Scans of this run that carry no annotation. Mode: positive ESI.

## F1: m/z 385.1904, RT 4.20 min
0-20%: 119.0556 123.0505 133.0722 173.1101 181.9655 325.1659 341.1952 343.2075 353.1672 357.1893 367.1811 383.2104
20-100%: 325.1987 385.1906

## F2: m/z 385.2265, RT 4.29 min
0-20%: 93.0366 105.0373 107.0534 119.0556 131.0583 133.0729 145.0735 147.0891 159.0920 161.1084 185.1095 385.2272
20-100%: 325.2009 326.2036

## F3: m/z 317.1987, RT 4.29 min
20-100%: 93.0360 105.0374 107.0531 119.0554 121.0712 133.0730 135.0890 143.0590 145.0740 147.0910 157.0757 159.0906 173.1103 175.0882

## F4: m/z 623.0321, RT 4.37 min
0-20%: 289.9286 331.9428 351.9514 393.9624 413.9680 415.9658 455.9819 457.9782 475.9890 541.0061
20-100%: 477.9850 540.0034 558.0141 623.0318

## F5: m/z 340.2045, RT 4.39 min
20-100%: 93.0353 97.0310 105.0380 107.0548 109.0696 119.0548 133.0728 145.0727 159.0894 180.0767 189.0820 198.0890 289.1338 305.1283

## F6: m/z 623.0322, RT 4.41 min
0-20%: 269.9214 289.9286 331.9441 351.9501 393.9633 413.9698 415.9651 455.9828 475.9891 541.0062
20-100%: 477.9854 540.0038 558.0142 623.0321

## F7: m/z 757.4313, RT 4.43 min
0-20%: 341.1980 343.2143 344.2158 345.2241 383.2121 439.1956 443.2328
20-100%: 437.1869 438.1905

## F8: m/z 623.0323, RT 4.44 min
0-20%: 289.9300 331.9433 351.9496 393.9622 413.9698 415.9658 455.9824 457.9783 541.0083
20-100%: 475.9895 477.9854 540.0035 558.0147 623.0320

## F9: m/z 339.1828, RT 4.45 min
0-20%: 93.0350 107.0540 109.0308 133.0748 147.0927 149.0689 157.0745 159.0915
20-100%: 95.0508 105.0374 121.0711 143.0578 145.0716 339.1839

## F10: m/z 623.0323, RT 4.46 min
0-20%: 289.9296 331.9432 351.9504 393.9627 413.9705 415.9654 455.9815 457.9791 541.0051
20-100%: 475.9891 477.9845 540.0032 558.0151 623.0319

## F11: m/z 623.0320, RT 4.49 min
0-20%: 289.9286 331.9425 351.9493 393.9618 413.9708 415.9659 455.9815 457.9783 475.9889 541.0068
20-100%: 477.9851 540.0036 558.0151 623.0315

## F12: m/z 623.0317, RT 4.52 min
0-20%: 289.9294 331.9428 351.9492 393.9620 413.9698 415.9656 455.9817 457.9791 475.9887 541.0061
20-100%: 477.9850 540.0036 558.0143 623.0315

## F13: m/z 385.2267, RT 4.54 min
0-20%: 91.0214 93.0367 95.0520 105.0384 107.0539 131.0548 133.0728 159.0908 169.0783 343.2138 344.2179 383.2104
20-100%: 325.2017 385.2250

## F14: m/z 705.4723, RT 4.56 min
0-20%: 325.2028 342.2021 345.2251 369.1936 371.2075 373.1887 383.2119 386.2294 387.2436 389.1862
20-100%: 341.1975 343.2134 344.2172 385.2254

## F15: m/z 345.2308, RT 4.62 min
0-20%: 93.0354 131.0574 169.0770 173.1093
20-100%: 107.0537 119.0553 133.0727 143.0580 145.0744 147.0894 157.0751 159.0924 343.2131 345.2305

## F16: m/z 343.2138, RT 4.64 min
0-20%: 93.0353 105.0380 107.0529 119.0557 131.0575 133.0709 145.0746 157.0766 159.0901 173.1093 187.1282 267.1949
20-100%: 341.1977 343.2127

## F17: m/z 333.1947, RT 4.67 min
0-20%: 109.0693 137.0687 149.0697 166.0704 175.0888 177.0688 189.0682 191.0841 204.0889 205.1015 283.1543 301.1671
20-100%: 165.0664 203.0858

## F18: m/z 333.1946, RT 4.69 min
0-20%: 119.0553 135.0513 137.0684 149.0690 166.0710 175.0877 177.0679 189.0691 191.0855 204.0889 205.1018 283.1541
20-100%: 165.0663 203.0857

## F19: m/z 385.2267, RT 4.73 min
0-20%: 93.0369 105.0386 107.0533 119.0556 131.0572 133.0724 145.0756 147.0892 159.0907 326.2069 327.2150 383.2111
20-100%: 325.2017 385.2263

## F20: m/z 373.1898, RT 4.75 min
0-20%: 121.9717 145.0743 147.0881 157.0747 175.0884 187.1295 246.9742 247.9151 280.9622 312.9193 313.1673 371.1675
20-100%: 371.2092 373.1901

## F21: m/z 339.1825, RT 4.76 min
0-20%: 123.0862 131.0548 135.0529 145.0727 161.0713 173.0707
20-100%: 105.0378 107.0540 119.0553 121.0724 147.0905 157.0745 283.1956 339.1824

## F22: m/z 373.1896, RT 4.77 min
0-20%: 81.0326 98.9404 133.0733 135.0883 171.0921 173.0711 185.0263 209.1144 229.9028 297.9787 315.1739 371.1756 371.2115
20-100%: 373.1902

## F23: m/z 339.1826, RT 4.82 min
0-20%: 91.0191 93.0366 105.0389 107.0533 109.0332 131.0564 133.0777 143.0599 159.0906 161.1091 257.1359 337.2265
20-100%: 145.0745 339.1801

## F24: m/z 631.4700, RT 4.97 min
0-20%: 306.1961 315.2033 325.2011 326.2051 329.2249 343.1849 344.1838 361.1945
20-100%: 327.2179 328.2204

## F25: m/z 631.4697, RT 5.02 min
0-20%: 181.0841 269.2101 306.1978 315.2035 325.1725 325.2026 329.2253 343.1836 344.1881 361.1948 362.1996 379.2057
20-100%: 327.2177 328.2220

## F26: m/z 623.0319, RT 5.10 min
0-20%: 289.9305 331.9424 351.9510 393.9624 413.9705 415.9662 455.9821 457.9792 475.9900 541.0043
20-100%: 477.9850 540.0038 558.0157 623.0316

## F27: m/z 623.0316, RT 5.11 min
0-20%: 289.9293 331.9420 351.9498 413.9682 415.9654 457.9775 541.0055
20-100%: 393.9629 455.9810 475.9896 477.9854 540.0038 558.0156 623.0315

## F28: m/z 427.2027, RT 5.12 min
0-20%: 107.0545 133.0738 145.0736 157.0758 159.0919 169.0776 171.0921 203.0843 211.1287 368.2233 369.1823
20-100%: 367.1782 368.1795 427.2029

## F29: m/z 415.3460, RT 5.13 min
0-20%: 97.0424 113.0401 133.0687 141.0386 158.0558 361.3126 379.3235 380.3093 397.3339 398.3203 415.3469
20-100%: 70.0269 115.0558 116.0400

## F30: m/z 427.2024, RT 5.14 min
0-20%: 131.0571 133.0726 157.0757 183.0936 187.0512 203.0829 239.1616 335.1493 369.1873 385.1919 395.1741
20-100%: 367.1788 368.1822 427.2027

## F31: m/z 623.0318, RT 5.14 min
0-20%: 289.9302 331.9420 351.9501 393.9629 413.9706 415.9659 455.9816 457.9792 475.9889 541.0067
20-100%: 477.9849 540.0037 558.0144 623.0323

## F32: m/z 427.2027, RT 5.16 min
0-20%: 105.0374 155.0591 183.0932 187.0514 203.0835 239.1620 267.1587 335.1505 369.1853 385.1913 395.1757
20-100%: 367.1786 368.1812 427.2027

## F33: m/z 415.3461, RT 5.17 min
0-20%: 70.0266 97.0429 113.0389 133.0695 141.0389 158.0552 361.3117 379.3239 380.3049 397.3347 398.3210 415.3452
20-100%: 115.0557 116.0401

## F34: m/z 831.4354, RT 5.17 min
0-20%: 367.1789 368.1827 429.2083
20-100%: 427.2026 428.2061

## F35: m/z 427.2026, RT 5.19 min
0-20%: 131.0565 145.0741 183.0945 187.0510 197.1111 203.0842 239.1614 267.1592 295.1552 368.1822 369.1843 385.1894
20-100%: 367.1784 427.2025

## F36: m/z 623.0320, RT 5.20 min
0-20%: 289.9299 331.9426 351.9506 393.9622 413.9697 415.9669 455.9825 457.9798 475.9888 541.0061
20-100%: 477.9845 540.0040 558.0147 623.0319

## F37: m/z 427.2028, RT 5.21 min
0-20%: 131.0560 145.0743 169.0777 183.0932 203.0837 239.1622 267.1602 295.1551 369.1854 383.2100 385.1920
20-100%: 367.1787 368.1816 427.2023

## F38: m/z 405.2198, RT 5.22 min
20-100%: 131.0562 133.0726 149.0697 155.0604 157.0750 171.0923 183.0947 185.1102 197.1115 239.1610 267.1587 285.1701 295.1560 313.1672

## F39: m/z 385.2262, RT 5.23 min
0-20%: 93.0367 105.0382 107.0520 133.0731 135.0887 145.0740 147.0907 159.0912 326.2047 327.2167
20-100%: 323.1864 325.2011 383.2107 385.2273

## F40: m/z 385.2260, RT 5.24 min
0-20%: 105.0372 107.0537 119.0544 131.0579 133.0728 145.0746 147.0898 323.1861 326.2060 327.2194 343.2104
20-100%: 325.2019 383.2100 385.2257

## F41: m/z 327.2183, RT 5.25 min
0-20%: 105.0359 119.0557 145.0737 147.0903 149.1054 152.0367 153.0420 159.0909 173.1094 199.1292 325.2018
20-100%: 133.0720 157.0748 327.2181

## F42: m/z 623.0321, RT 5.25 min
0-20%: 331.9428 351.9494 393.9630 413.9686 415.9652 455.9821 457.9800 475.9881 478.9832 541.0063
20-100%: 477.9849 540.0034 558.0142 623.0312

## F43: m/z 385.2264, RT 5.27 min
0-20%: 93.0351 105.0376 107.0535 119.0556 121.0717 131.0569 133.0727 145.0742 147.0904 159.0917 325.2019 326.2055 383.2091
20-100%: 385.2260

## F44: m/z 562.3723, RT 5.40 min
0-20%: 72.9908 86.0616 105.0788 133.0754 248.1168 252.1309 366.1688 434.2351
20-100%: 104.0746 132.0734 562.3724

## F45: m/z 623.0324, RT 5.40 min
0-20%: 289.9302 331.9421 351.9510 393.9627 413.9696 415.9635 455.9838 457.9762 475.9888 541.0064
20-100%: 477.9854 540.0037 558.0151 623.0323

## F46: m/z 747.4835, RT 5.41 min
0-20%: 184.0509 325.2035 326.2036 327.2191 343.2142 367.2135 383.2094 384.2153 387.2409 388.2444 427.2342 443.2353
20-100%: 385.2265 386.2305

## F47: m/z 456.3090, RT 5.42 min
0-20%: 81.0339 95.0514 109.0696 123.0869 135.0900 182.1321 250.2008 264.2175 276.2189
20-100%: 168.0447 196.1477 208.1504 332.2837 333.2862

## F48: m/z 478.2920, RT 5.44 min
0-20%: 136.0459 218.1325 355.2735 404.2533
20-100%: 343.1813 352.2517 354.2678 361.1973 403.2440 416.2520 417.2551 418.2677 476.2778 478.2889

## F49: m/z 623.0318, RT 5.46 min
0-20%: 289.9298 331.9431 351.9498 393.9616 413.9698 415.9651 455.9829 457.9789 475.9889 541.0054
20-100%: 477.9845 540.0038 558.0143 623.0317

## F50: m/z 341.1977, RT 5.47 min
0-20%: 81.0344 93.0355 95.0507 107.0549 109.0689 119.0554 143.0580 147.0891 159.0923 173.1136 189.1052 283.1950
20-100%: 339.1804 341.1982

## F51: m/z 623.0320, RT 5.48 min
0-20%: 289.9299 331.9422 351.9498 413.9696 415.9655 455.9824 457.9807 541.0075
20-100%: 393.9635 475.9885 477.9846 540.0037 558.0155 623.0317

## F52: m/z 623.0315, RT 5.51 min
0-20%: 289.9299 331.9429 351.9509 393.9623 413.9696 415.9652 455.9816 457.9771 475.9887 541.0048
20-100%: 477.9848 540.0038 558.0145 623.0316

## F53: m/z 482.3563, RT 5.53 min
0-20%: 86.0611 87.0643 98.9510 105.0775 166.0388 185.0544 464.3453
20-100%: 104.0747 124.9705 184.0512 482.3556

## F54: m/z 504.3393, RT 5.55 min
0-20%: 86.0619 146.9558 189.0817 341.1713 359.1796 360.1826 385.1981 401.1918 403.2056 447.2721 504.3398
20-100%: 104.0747 445.2627 446.2657

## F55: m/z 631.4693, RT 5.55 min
0-20%: 309.2059 314.1952 326.2050 329.2274 343.1847 345.2281 359.1806
20-100%: 325.2020 327.2175 328.2213

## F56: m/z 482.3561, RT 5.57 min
0-20%: 86.0609 171.0689 331.1971 360.1835 375.1748
20-100%: 104.0744 124.9704 180.0752 184.0504 189.0818 322.1917 341.1680 359.1792 482.3553

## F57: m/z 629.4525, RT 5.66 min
0-20%: 184.0509 311.1859 313.2005 327.2168 328.2206 329.2345 343.2183
20-100%: 325.2021 326.2055

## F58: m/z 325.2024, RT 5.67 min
0-20%: 93.0360 107.0508 119.0547 133.0726 143.0586 145.0731 154.0337 155.0588 157.0777 159.0930 171.0924 211.1281 267.1888
20-100%: 325.2025

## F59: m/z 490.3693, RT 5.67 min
0-20%: 72.9903 86.0612 105.0778 133.0769 178.0842 252.1278 427.2388
20-100%: 104.0746 132.0732 490.3699

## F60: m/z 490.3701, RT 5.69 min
0-20%: 72.9917 86.0605 105.0781 133.0761 252.1288
20-100%: 104.0745 132.0732 490.3696

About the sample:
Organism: Sarcophyton glaucum
Acquired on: maXis
Preparation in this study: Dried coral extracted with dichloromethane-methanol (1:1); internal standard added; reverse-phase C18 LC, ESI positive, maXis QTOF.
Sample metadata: material: soft coral tissue, dried; genotype: clade D; latitude and longitude as deposited: 7.18 N, 134.36 E; method: C18 reverse phase, ESI positive, maXis; extract: dichloromethane-methanol (1:1)
Data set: Sarcophyton coral samples from Palau
Keywords: coral
MassIVE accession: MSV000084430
